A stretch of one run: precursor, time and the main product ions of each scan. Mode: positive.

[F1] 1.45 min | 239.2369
95.0889 (43), 120.9978 (52), 125.0528 (66), 133.0844 (57), 152.9122 (53), 163.0799 (100), 175.1095 (38), 183.0912 (56), 185.0543 (34), 193.0856 (44), 199.9795 (43), 221.1085 (49), 233.0770 (46), 237.1386 (61)

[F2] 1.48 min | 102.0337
79.0161 (100), 79.1913 (9), 81.5178 (43), 83.4335 (25), 88.0251 (88), 88.0887 (14), 88.5207 (32), 90.5242 (95), 99.5319 (37)

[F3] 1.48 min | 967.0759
313.0771 (14), 368.9746 (11), 389.9461 (11), 393.7636 (13), 433.9473 (12), 612.0239 (13), 659.8648 (14), 687.4053 (12), 729.0085 (13), 787.5605 (16), 791.0160 (12), 799.4118 (14), 922.0038 (100), 922.9879 (13)

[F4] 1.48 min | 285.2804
158.0040 (39), 163.0800 (56), 181.1201 (39), 183.0348 (41), 184.8595 (44), 205.0149 (53), 215.2062 (48), 223.0810 (44), 225.1039 (48), 226.1143 (52), 257.0821 (68), 263.0807 (48), 267.1409 (39), 285.2803 (100)

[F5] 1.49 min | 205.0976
113.9685 (19), 132.0839 (21), 139.0583 (24), 145.0473 (17), 146.0590 (81), 158.0090 (18), 158.9661 (17), 164.9681 (30), 165.0505 (19), 183.0698 (17), 188.0710 (100), 188.1410 (19), 189.0773 (20), 203.1526 (22)

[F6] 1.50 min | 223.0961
85.1033 (74), 97.9651 (55), 141.0887 (59), 141.9552 (47), 142.9743 (45), 159.0514 (57), 175.1174 (77), 182.9540 (51), 182.9836 (100), 185.9407 (75), 188.1645 (54), 195.0514 (79), 201.0703 (71), 206.9229 (48)

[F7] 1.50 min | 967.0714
155.0708 (24), 229.0776 (21), 341.9301 (18), 435.1712 (18), 498.4736 (18), 565.9404 (16), 599.9280 (21), 663.5867 (21), 677.9899 (27), 789.9955 (34), 823.1057 (17), 866.0877 (24), 922.0114 (100), 923.0033 (34)

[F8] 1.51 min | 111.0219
88.0233 (89), 90.0061 (86), 92.0817 (87), 96.0091 (39), 97.0082 (100), 99.0119 (90), 99.9648 (86)

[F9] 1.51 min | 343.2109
105.0363 (20), 155.0658 (19), 163.0769 (31), 181.0795 (15), 183.1010 (100), 184.1053 (16), 185.1004 (16), 196.0560 (16), 239.0611 (19), 259.0322 (18), 297.0435 (17), 320.8829 (18), 327.1952 (17), 336.8667 (15)

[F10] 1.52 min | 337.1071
107.0793 (30), 166.0824 (34), 175.0383 (20), 187.9842 (32), 210.0550 (26), 216.0389 (21), 217.0903 (28), 223.0983 (28), 286.9940 (20), 317.2424 (25), 327.0762 (21), 335.1336 (25), 335.1701 (29), 337.1047 (100)

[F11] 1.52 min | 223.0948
103.9110 (19), 111.9652 (18), 119.9580 (23), 122.9518 (25), 141.0579 (31), 142.9623 (18), 149.0169 (25), 165.0555 (20), 167.0739 (21), 182.9835 (27), 183.0993 (22), 207.1375 (25), 221.0167 (21), 223.0929 (100)

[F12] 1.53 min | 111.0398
81.0690 (32), 82.0197 (42), 87.0048 (59), 88.0222 (67), 92.9507 (25), 97.0277 (100), 97.1316 (15), 99.0139 (57), 100.9981 (31), 101.1002 (38), 107.0155 (43), 108.0329 (50), 109.0219 (16), 111.0364 (34)

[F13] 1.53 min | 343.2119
105.0339 (41), 155.0707 (38), 163.0738 (36), 176.0693 (34), 177.1140 (44), 183.0980 (100), 184.1024 (35), 193.0468 (37), 210.0088 (33), 221.1114 (39), 267.0952 (34), 268.9262 (43), 295.1393 (36), 315.0411 (40)

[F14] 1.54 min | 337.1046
177.0531 (23), 193.1215 (28), 194.0851 (20), 223.0864 (23), 224.1075 (19), 225.1096 (25), 226.0243 (19), 266.0326 (18), 277.1374 (21), 313.2107 (25), 319.1310 (16), 331.2103 (17), 335.1810 (17), 337.1000 (100)

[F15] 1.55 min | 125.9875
84.9594 (100), 102.0187 (72), 107.0134 (47), 107.0814 (42), 107.1184 (53), 122.0333 (70), 125.9892 (54)

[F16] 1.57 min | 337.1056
107.0896 (36), 114.1044 (50), 123.1196 (41), 154.0858 (33), 223.0600 (33), 223.1016 (45), 263.0771 (29), 273.1068 (35), 277.1605 (35), 289.8533 (34), 298.0216 (30), 320.1059 (38), 321.0609 (32), 337.1049 (100)

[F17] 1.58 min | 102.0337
79.0174 (52), 84.9595 (59), 88.0083 (43), 88.0239 (100)

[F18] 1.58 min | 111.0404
87.0030 (9), 88.0045 (56), 88.0201 (68), 89.0044 (42), 90.0044 (33), 92.9507 (39), 93.0755 (12), 97.0136 (48), 97.0278 (100), 99.0138 (85), 100.0105 (38), 109.0156 (89)

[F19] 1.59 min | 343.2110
99.0436 (15), 137.9995 (14), 163.0728 (26), 183.0973 (100), 184.1034 (20), 205.0803 (11), 220.8747 (10), 248.0930 (10), 267.1537 (11), 295.0367 (11), 301.0942 (10), 309.2398 (10), 319.0457 (9), 322.0888 (13)

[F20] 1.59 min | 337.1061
135.0092 (21), 141.1004 (29), 173.1319 (26), 181.0824 (21), 223.0897 (21), 225.0619 (29), 225.1176 (34), 239.1440 (24), 245.0710 (30), 286.9468 (25), 297.0296 (31), 321.0110 (30), 335.1373 (29), 337.1017 (100)

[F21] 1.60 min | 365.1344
114.0959 (32), 123.0467 (29), 185.0759 (32), 187.0304 (29), 188.0634 (36), 188.0934 (29), 211.1062 (27), 244.1092 (32), 259.0481 (41), 319.1239 (31), 323.0324 (50), 331.1235 (29), 347.0309 (30), 365.1345 (100)

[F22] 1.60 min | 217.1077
95.0481 (87), 101.0021 (76), 109.0988 (71), 126.9898 (82), 133.9315 (87), 154.1254 (68), 156.0611 (71), 156.9849 (92), 173.9998 (92), 183.1020 (100), 183.1235 (74), 189.0198 (100), 193.0054 (94), 205.1430 (90)

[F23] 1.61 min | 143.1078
84.9598 (13), 85.0665 (6), 97.0667 (4), 97.1024 (8), 98.1011 (4), 107.0857 (11), 115.9765 (4), 125.0573 (4), 125.0970 (33), 125.9879 (3), 126.0943 (5), 131.0247 (5), 134.0490 (6), 143.1084 (100)

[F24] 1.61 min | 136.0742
116.9882 (13), 136.0723 (100)

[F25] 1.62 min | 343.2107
163.0393 (22), 163.0728 (38), 182.9378 (25), 183.1032 (100), 199.0491 (25), 229.9942 (25), 231.0791 (29), 237.9945 (24), 247.0253 (19), 271.0028 (21), 281.2144 (19), 284.0784 (19), 301.0253 (20), 327.2528 (22)

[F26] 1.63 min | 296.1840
85.1015 (20), 144.1164 (24), 157.1546 (21), 164.0268 (22), 183.0979 (100), 196.1452 (21), 206.0677 (24), 236.0489 (20), 257.2480 (21), 273.9430 (20), 275.2688 (20), 278.0229 (20), 281.1009 (20), 286.0239 (21)

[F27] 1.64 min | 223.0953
95.0851 (27), 97.9691 (24), 123.0755 (28), 125.0618 (35), 138.0182 (30), 141.9623 (41), 162.1055 (27), 183.1021 (36), 187.0196 (39), 192.0721 (27), 205.0890 (27), 212.0356 (32), 217.9505 (33), 223.0919 (100)

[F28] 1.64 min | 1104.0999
181.0584 (10), 181.0894 (12), 183.0984 (100), 184.1033 (19), 379.3763 (11), 537.8897 (11), 594.8837 (16), 646.4929 (10), 697.9333 (10), 712.2545 (11), 750.7591 (10), 921.9336 (10), 940.9570 (11), 943.9746 (14)

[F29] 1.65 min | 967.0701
230.0214 (32), 245.8382 (33), 254.1166 (25), 454.0160 (29), 473.4464 (24), 656.8417 (27), 685.7366 (21), 712.3607 (24), 790.0143 (25), 794.0246 (31), 857.9132 (22), 922.0201 (100), 922.1814 (27), 923.0175 (32)

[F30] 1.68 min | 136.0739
79.0179 (35), 117.9805 (24), 119.0856 (21), 120.0911 (18), 136.0755 (100)

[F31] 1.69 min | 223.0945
97.9651 (16), 116.9344 (24), 141.9538 (39), 143.0481 (15), 157.9565 (24), 159.1142 (19), 172.1123 (25), 177.9866 (18), 179.0689 (17), 182.9873 (21), 183.1003 (22), 189.1349 (18), 211.0283 (20), 223.0932 (100)

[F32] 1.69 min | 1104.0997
180.1062 (11), 181.0846 (18), 183.0992 (100), 184.1065 (9), 374.8737 (11), 695.4119 (12), 742.9000 (13), 798.4217 (11), 819.6719 (11), 924.3281 (10), 943.9806 (13), 991.6013 (15), 1039.0005 (12), 1095.5017 (10)

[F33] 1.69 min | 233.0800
126.0631 (35), 138.9668 (30), 182.0211 (30), 188.0198 (35), 193.0359 (17), 200.9969 (57), 201.0646 (38), 206.0420 (34), 224.0510 (20), 228.0096 (23), 230.1935 (11), 233.0804 (100)

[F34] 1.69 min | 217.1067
100.9862 (70), 112.0833 (97), 133.9315 (70), 135.0833 (84), 140.0646 (98), 143.9994 (92), 163.0723 (69), 176.9658 (81), 177.9760 (100), 182.1017 (72), 183.1102 (83), 198.0088 (75), 207.0316 (91), 213.9671 (80)

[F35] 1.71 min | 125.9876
84.9601 (100), 95.0481 (29), 109.0655 (29), 125.9847 (20)

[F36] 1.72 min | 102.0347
79.0174 (100), 79.0957 (4), 82.0954 (13), 88.0233 (81), 90.9033 (7), 96.9679 (7), 97.0277 (28), 97.0473 (5), 99.9787 (17), 100.0344 (33)

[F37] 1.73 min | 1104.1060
165.0811 (12), 166.0953 (11), 181.0851 (23), 183.1016 (100), 183.2313 (10), 184.1033 (9), 463.0804 (11), 496.9638 (15), 706.8099 (10), 791.0660 (10), 798.8601 (10), 861.4666 (9), 902.9308 (14), 911.6830 (12)

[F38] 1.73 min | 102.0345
75.0116 (24), 79.0213 (91), 79.9120 (11), 80.8810 (9), 81.0457 (5), 84.9593 (24), 88.0232 (100), 91.0267 (25), 96.9885 (29), 97.0293 (60), 99.0079 (26), 100.0344 (10), 102.0349 (25)

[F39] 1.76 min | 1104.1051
181.0810 (30), 182.0842 (19), 183.1016 (100), 185.1031 (16), 199.0717 (19), 320.9151 (19), 353.1194 (20), 456.4195 (22), 476.0354 (15), 566.8358 (21), 620.9631 (24), 805.5460 (16), 943.9933 (37), 945.0153 (15)

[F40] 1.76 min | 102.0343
79.0195 (100), 84.9567 (43), 85.0079 (8), 88.0255 (64), 90.0232 (42), 91.0191 (27), 97.0273 (32), 100.0345 (29)

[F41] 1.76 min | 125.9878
84.9599 (100), 85.9703 (58), 97.9908 (20), 98.0696 (34), 105.0176 (4), 115.0268 (38)

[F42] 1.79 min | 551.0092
133.9729 (43), 179.0794 (61), 216.9760 (45), 225.0978 (46), 232.0147 (40), 233.0223 (35), 283.0729 (56), 324.8557 (40), 417.0466 (45), 421.0717 (37), 526.9879 (100), 527.9935 (36), 528.4917 (40), 536.9851 (48)

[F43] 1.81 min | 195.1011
130.9654 (82), 130.9950 (85), 133.0829 (79), 136.0730 (66), 152.9663 (16), 159.0664 (50), 163.0443 (94), 165.0248 (68), 178.0820 (100), 193.0827 (84)

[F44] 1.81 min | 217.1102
125.0928 (91), 125.9828 (68), 129.9833 (88), 141.0460 (77), 146.1350 (92), 153.0845 (74), 155.9865 (100), 158.0839 (94), 191.1408 (80), 192.9887 (92), 193.9992 (82), 196.0531 (69), 197.8266 (80), 199.1388 (74)

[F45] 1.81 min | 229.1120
86.0976 (43), 114.0959 (67), 118.0864 (48), 118.9667 (50), 145.9354 (46), 151.1136 (46), 163.9511 (41), 163.9610 (53), 167.0687 (100), 184.9919 (36), 186.9530 (36), 195.1012 (42), 198.0730 (51), 198.1346 (55)

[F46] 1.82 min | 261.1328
86.0958 (20), 139.9939 (19), 179.0289 (19), 179.9888 (18), 181.0613 (21), 182.1258 (17), 183.1025 (19), 193.0054 (17), 199.0631 (17), 236.0764 (21), 238.0160 (18), 243.1215 (38), 243.1774 (17), 261.1316 (100)

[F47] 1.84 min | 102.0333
75.0133 (23), 79.0173 (54), 80.0117 (24), 84.9638 (16), 88.0233 (100), 91.0210 (25), 97.0259 (22), 100.0320 (25)

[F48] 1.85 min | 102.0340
79.0166 (47), 79.0586 (10), 80.0171 (30), 82.0090 (7), 88.0240 (100), 90.8711 (4), 91.0286 (26), 97.0293 (42)

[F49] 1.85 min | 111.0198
77.9969 (50), 79.0159 (100), 87.0049 (39), 88.0028 (44), 88.0244 (45), 90.0059 (49), 91.0229 (47), 96.0072 (43), 97.0102 (38), 99.0108 (76), 99.9449 (36), 100.0107 (92), 100.8703 (10), 111.0197 (41)

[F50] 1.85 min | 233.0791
160.9925 (45), 178.9944 (42), 179.0529 (61), 190.9402 (39), 195.0236 (10), 197.0131 (33), 212.0589 (38), 217.1433 (39), 220.0653 (45), 222.0834 (39), 228.2080 (51), 233.0758 (100)

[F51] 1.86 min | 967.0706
234.9251 (35), 239.0889 (24), 319.9318 (27), 352.9063 (24), 430.4637 (35), 637.0047 (30), 660.5042 (25), 672.4393 (36), 677.9801 (26), 747.0993 (26), 786.7734 (25), 922.0072 (100), 923.0385 (35), 943.9816 (31)

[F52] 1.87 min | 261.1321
87.0792 (9), 137.0939 (11), 169.1021 (8), 185.0842 (9), 197.0410 (10), 221.0761 (11), 227.1360 (9), 238.1451 (8), 238.9474 (11), 243.1279 (10), 244.1188 (13), 245.1335 (10), 253.1057 (9), 261.1319 (100)

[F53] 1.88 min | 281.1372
99.1189 (79), 133.1014 (97), 169.1280 (63), 181.1630 (81), 206.1335 (73), 209.0756 (69), 215.0661 (96), 217.0437 (68), 217.2372 (67), 222.0508 (67), 223.0937 (100), 225.2712 (81), 251.0613 (69), 262.0069 (68)

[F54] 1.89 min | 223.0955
86.0958 (19), 97.9927 (17), 113.0651 (15), 139.9727 (16), 141.9600 (13), 152.0791 (15), 154.0612 (16), 165.0479 (17), 172.0417 (18), 188.0689 (14), 189.1211 (19), 199.0322 (21), 205.0832 (13), 223.0938 (100)

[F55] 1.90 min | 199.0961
96.9670 (72), 111.0134 (71), 123.0789 (77), 125.0639 (89), 135.1157 (72), 140.0347 (94), 148.0322 (79), 153.0895 (71), 158.0015 (100), 174.9692 (65), 174.9989 (64), 176.9724 (65), 178.0715 (72), 189.0910 (81)

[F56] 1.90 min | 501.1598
183.0967 (30), 218.0122 (33), 246.9846 (28), 259.0610 (28), 299.1436 (31), 317.0689 (29), 329.0120 (47), 337.1151 (43), 343.1234 (37), 385.0685 (40), 414.0972 (49), 461.2450 (32), 498.9935 (40), 501.1594 (100)

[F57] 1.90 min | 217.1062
99.0436 (41), 101.0622 (42), 111.0805 (48), 133.0968 (38), 139.0700 (46), 158.1166 (50), 172.0652 (29), 173.1084 (48), 174.9515 (37), 181.1682 (45), 183.1005 (77), 199.1322 (31), 211.2017 (30), 217.1035 (100)

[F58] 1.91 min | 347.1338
167.0302 (19), 170.0609 (20), 184.0701 (19), 185.0810 (100), 192.0583 (14), 193.0801 (15), 199.1642 (14), 217.0025 (16), 242.0769 (15), 265.1506 (14), 277.0713 (14), 281.1242 (18), 317.1185 (18), 331.2758 (14)

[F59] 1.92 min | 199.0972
91.0495 (33), 111.1161 (41), 123.0821 (40), 135.0810 (38), 135.0995 (38), 138.0580 (49), 141.0863 (31), 155.0678 (42), 159.9739 (32), 163.0723 (33), 176.0826 (47), 176.9658 (64), 180.9486 (30), 181.0833 (100)

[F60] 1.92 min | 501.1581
182.0694 (49), 201.0505 (48), 213.0714 (74), 301.1186 (56), 302.9933 (56), 321.0432 (62), 321.0682 (58), 331.0838 (59), 377.0578 (52), 385.0451 (60), 404.6747 (57), 409.1067 (55), 457.1849 (63), 501.1613 (100)

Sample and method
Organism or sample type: Homo sapiens
Mass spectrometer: maXis
Sample: material: phone surface swab; time: 4 months after first collection (Time2); extract: ethanol-water (1:1); method: maXis Impact, ESI positive
Data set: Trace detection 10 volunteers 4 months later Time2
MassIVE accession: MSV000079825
